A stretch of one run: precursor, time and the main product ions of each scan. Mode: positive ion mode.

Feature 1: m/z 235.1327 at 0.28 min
105.0332: 13, 105.0696: 14, 119.0850: 11, 133.0647: 14, 133.1008: 16, 147.0803: 15, 147.1163: 15, 149.0231: 48, 151.0744: 20, 161.0587: 16, 161.0953: 24, 161.1319: 15, 165.0916: 11, 171.1163: 11, 175.0754: 28, 175.1115: 29, 179.1068: 36, 189.0912: 30, 189.1268: 24, 193.1008: 11, 193.1213: 29, 207.1009: 13, 207.1161: 8, 207.1362: 7, 217.0853: 13, 217.1224: 21, 217.1589: 11, 235.1293: 100

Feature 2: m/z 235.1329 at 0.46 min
104.9218: 8, 119.0856: 14, 129.0701: 11, 133.1010: 14, 143.0854: 8, 147.0801: 23, 147.1163: 16, 149.0236: 36, 151.0751: 17, 161.0590: 12, 161.0965: 27, 161.1324: 20, 171.1163: 11, 175.0749: 32, 175.1112: 23, 175.1487: 14, 179.0695: 16, 179.1065: 35, 189.0906: 25, 189.1272: 24, 193.0866: 16, 193.1026: 8, 193.1218: 32, 207.1008: 10, 207.1370: 8, 217.0856: 12, 217.1225: 22, 235.1293: 100

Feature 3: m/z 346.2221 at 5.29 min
60.0443: 7, 93.0696: 4, 95.0853: 4, 102.0547: 100, 105.0696: 5, 107.0854: 4, 119.0853: 4, 120.0654: 50, 121.1010: 5, 124.0752: 4, 131.0851: 4, 133.1006: 6, 145.1013: 5, 147.1168: 8, 159.1164: 5, 189.1271: 5, 199.1484: 4, 201.1276: 4, 207.1380: 5, 217.1583: 6, 219.1376: 4, 245.1544: 6, 254.1730: 5, 263.1633: 4, 284.2213: 5, 292.1914: 4, 310.2011: 7, 328.2117: 46

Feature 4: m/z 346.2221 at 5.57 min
60.0443: 6, 81.0697: 4, 93.0699: 5, 95.0856: 5, 102.0548: 100, 105.0696: 5, 107.0855: 7, 120.0655: 54, 133.1012: 7, 135.1175: 4, 145.1012: 5, 147.1168: 9, 159.1172: 5, 161.1327: 4, 171.1168: 4, 199.1480: 4, 207.1382: 5, 217.1582: 4, 233.0915: 4, 245.1537: 6, 254.1746: 4, 263.1649: 4, 275.1457: 9, 284.2224: 5, 287.1027: 6, 301.1194: 7, 310.2018: 6, 328.2123: 43

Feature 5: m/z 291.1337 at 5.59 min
124.0756: 12, 136.0394: 7, 138.0912: 20, 140.0706: 15, 154.0499: 34, 200.1072: 11, 216.1022: 8, 217.1342: 7, 218.1183: 8, 221.1051: 8, 227.0820: 7, 227.1194: 9, 228.1018: 67, 229.1095: 8, 231.1145: 9, 242.1050: 26, 243.1128: 24, 244.1209: 11, 245.1289: 50, 246.1124: 46, 255.1130: 21, 256.0966: 10, 260.1155: 8, 261.1234: 9, 263.1397: 9, 273.1239: 44, 274.1071: 26, 291.1359: 100

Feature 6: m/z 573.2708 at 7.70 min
122.0599: 5, 122.0718: 2, 124.0398: 2, 136.0763: 2, 138.0914: 36, 146.0601: 19, 147.0680: 5, 148.0757: 100, 166.0499: 48, 253.1000: 3, 259.1443: 7, 261.1617: 2, 269.1287: 5, 271.1102: 2, 295.1096: 3, 313.1182: 25

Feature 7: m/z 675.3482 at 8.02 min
122.0715: 3, 176.1068: 100, 177.1148: 13, 206.1171: 25, 216.1012: 4, 234.1124: 14, 601.2721: 10, 601.3682: 79, 602.3722: 11

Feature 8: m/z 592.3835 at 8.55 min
122.0963: 5, 140.1069: 100, 166.1227: 5, 574.3727: 10, 592.3847: 22

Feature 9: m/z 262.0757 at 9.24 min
234.0810: 61, 235.0840: 6, 262.0759: 100

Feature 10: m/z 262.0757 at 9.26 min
234.0811: 57, 235.0840: 5, 262.0760: 100

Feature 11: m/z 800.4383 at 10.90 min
52.0058: 2, 84.8640: 2, 86.0961: 23, 102.0034: 3, 117.0652: 6, 117.8628: 2, 149.0234: 2, 155.1175: 2, 159.0799: 2, 173.1270: 3, 184.0719: 5, 198.1122: 58, 199.1791: 6, 201.1225: 4, 205.1169: 4, 212.1386: 8, 226.1073: 65, 240.1324: 6, 283.1284: 55, 324.1565: 6, 342.1655: 35, 345.0795: 3, 347.7917: 4, 352.1498: 100, 370.1611: 20, 437.2452: 8, 466.0422: 2, 566.4500: 2

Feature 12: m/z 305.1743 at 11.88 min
93.0699: 8, 95.0854: 11, 105.0334: 60, 107.0853: 7, 111.0804: 84, 121.1013: 12, 125.0960: 8, 137.0236: 10, 137.0964: 13, 139.0755: 14, 151.0756: 10, 157.0860: 12, 161.0958: 8, 165.0912: 36, 193.0861: 100, 201.1272: 10, 203.1073: 11, 205.1235: 8, 217.1218: 9, 227.1432: 23, 229.1228: 16, 231.1012: 11, 245.1174: 9, 245.1535: 32, 259.1698: 10, 269.1548: 23, 287.1648: 31, 305.1768: 63

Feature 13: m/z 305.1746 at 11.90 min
93.0698: 8, 95.0853: 11, 105.0333: 43, 111.0803: 92, 121.1011: 13, 123.0805: 6, 125.0960: 6, 137.0235: 10, 137.0962: 12, 139.0753: 14, 157.0858: 13, 165.0910: 40, 187.1113: 6, 193.0859: 100, 199.1484: 7, 201.1275: 10, 203.1067: 11, 217.1218: 7, 227.1427: 22, 229.1224: 14, 231.1006: 8, 241.1584: 7, 245.1178: 6, 245.1536: 27, 259.1688: 11, 269.1541: 29, 287.1644: 32, 305.1771: 55

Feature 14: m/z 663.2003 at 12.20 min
173.0961: 16, 473.1542: 18, 486.1668: 4, 489.1179: 5, 513.1583: 4, 517.1426: 100, 518.1473: 19, 530.1636: 5, 544.1824: 4, 545.1879: 10, 575.1653: 5, 587.2021: 8, 590.1910: 14, 591.2053: 4, 603.1978: 7, 604.2059: 5, 613.1846: 4, 645.2184: 8

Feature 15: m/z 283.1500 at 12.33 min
121.1010: 38, 146.0598: 37, 148.0757: 43, 195.1166: 36, 197.1328: 34, 199.1111: 42, 205.1218: 39, 209.0960: 42, 209.1326: 31, 213.1024: 45, 219.1491: 44, 223.1120: 53, 223.1321: 38, 223.1490: 77, 227.1066: 33, 227.1435: 44, 237.1271: 35, 237.1629: 43, 238.1232: 100, 241.0967: 39, 241.1190: 61, 241.1587: 41, 255.1169: 72, 255.1481: 33, 255.1749: 46, 265.1235: 44, 265.1604: 89, 266.1176: 72

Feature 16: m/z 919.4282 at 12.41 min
85.0283: 4, 97.0280: 3, 115.0386: 4, 127.0389: 5, 133.0494: 4, 161.0710: 7, 162.0790: 4, 205.0972: 12, 249.0868: 7, 309.1088: 4, 351.1547: 3, 353.1340: 2, 503.3130: 2, 521.3216: 15, 522.3239: 2, 539.2300: 5, 539.2664: 9, 539.3322: 100, 540.3352: 21

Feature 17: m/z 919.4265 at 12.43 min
85.0282: 4, 97.0279: 3, 115.0388: 4, 127.0390: 5, 133.0495: 4, 161.0708: 6, 162.0788: 3, 205.0969: 13, 207.0761: 3, 249.0863: 6, 309.1081: 3, 351.1548: 3, 503.3120: 2, 521.3216: 15, 522.3240: 3, 539.2304: 6, 539.2664: 9, 539.3322: 100, 540.3354: 21

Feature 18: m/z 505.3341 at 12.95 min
389.1201: 1, 505.3347: 100

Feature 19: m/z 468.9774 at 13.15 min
169.0130: 21, 174.0674: 49, 175.0752: 14, 186.0157: 9, 209.0437: 1, 233.0430: 1, 296.0649: 1, 300.9713: 5, 324.0630: 3, 325.0689: 1, 326.9505: 5, 327.0476: 2, 341.0649: 2, 342.0731: 1, 468.9775: 100

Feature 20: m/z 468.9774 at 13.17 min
169.0131: 22, 174.0675: 51, 175.0753: 16, 186.0157: 10, 187.0229: 1, 208.0364: 1, 209.0440: 2, 233.0435: 1, 260.9386: 1, 296.0672: 2, 300.9720: 4, 324.0629: 4, 325.0691: 1, 326.9514: 5, 327.0494: 2, 341.0635: 2, 342.0726: 2, 468.9776: 100

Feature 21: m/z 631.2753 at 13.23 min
184.0734: 4, 483.2783: 9, 500.2546: 7, 506.2428: 6, 511.2715: 11, 527.2663: 25, 537.2668: 21, 543.3137: 20, 556.2886: 5, 569.2946: 17, 587.2145: 13, 587.3083: 100

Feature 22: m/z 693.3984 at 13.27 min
141.1021: 100, 184.0738: 6, 236.0680: 15, 255.2122: 5, 272.2366: 13, 290.2474: 20, 543.4448: 15, 599.4393: 6

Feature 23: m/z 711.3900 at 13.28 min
102.0551: 3, 109.1008: 2, 141.1023: 100, 142.1059: 12, 149.1324: 3, 236.0690: 5, 238.0649: 7, 289.2156: 6, 290.2209: 2, 306.2422: 11, 307.2465: 5, 559.4374: 7, 560.4424: 6, 615.4390: 2, 616.4363: 3

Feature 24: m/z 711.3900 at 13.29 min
141.1021: 100, 142.1057: 10, 156.1015: 4, 236.0692: 5, 238.0642: 9, 289.2176: 5, 306.2412: 11, 307.2479: 4, 559.4372: 5, 571.3172: 3, 615.4350: 3

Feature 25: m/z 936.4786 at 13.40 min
107.0726: 2, 166.0862: 100, 167.0899: 9, 296.1121: 5, 310.1285: 8, 472.1817: 5

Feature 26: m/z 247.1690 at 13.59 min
81.0696: 35, 105.0696: 29, 107.0854: 23, 109.0645: 15, 119.0854: 19, 131.0854: 49, 133.1012: 22, 135.0801: 16, 143.0854: 28, 145.1010: 28, 155.0854: 57, 157.1011: 67, 159.1167: 77, 169.1012: 35, 171.1168: 16, 173.0961: 26, 173.1323: 22, 183.1165: 25, 187.1117: 50, 187.1479: 18, 199.1480: 53, 201.1276: 25, 201.1636: 24, 205.1224: 19, 211.1480: 100, 229.1225: 21, 229.1585: 56, 247.1666: 92

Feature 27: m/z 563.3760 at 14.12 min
122.0712: 100, 184.0730: 79, 283.1221: 57

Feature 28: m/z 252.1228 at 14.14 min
196.0604: 63, 210.0763: 3, 224.0917: 100, 252.1200: 54

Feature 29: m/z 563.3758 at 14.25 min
184.0725: 100

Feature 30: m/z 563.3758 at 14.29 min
184.0732: 100

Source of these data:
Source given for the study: environmental samples
Acquired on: Q Exactive
Preparation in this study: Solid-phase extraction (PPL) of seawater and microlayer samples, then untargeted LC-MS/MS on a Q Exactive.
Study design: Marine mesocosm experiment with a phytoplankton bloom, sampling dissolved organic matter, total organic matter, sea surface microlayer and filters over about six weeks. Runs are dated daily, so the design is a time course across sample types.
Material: total organic matter
Extract: solid-phase extraction (PPL)
Setting: seaspray mesocosm
Dataset: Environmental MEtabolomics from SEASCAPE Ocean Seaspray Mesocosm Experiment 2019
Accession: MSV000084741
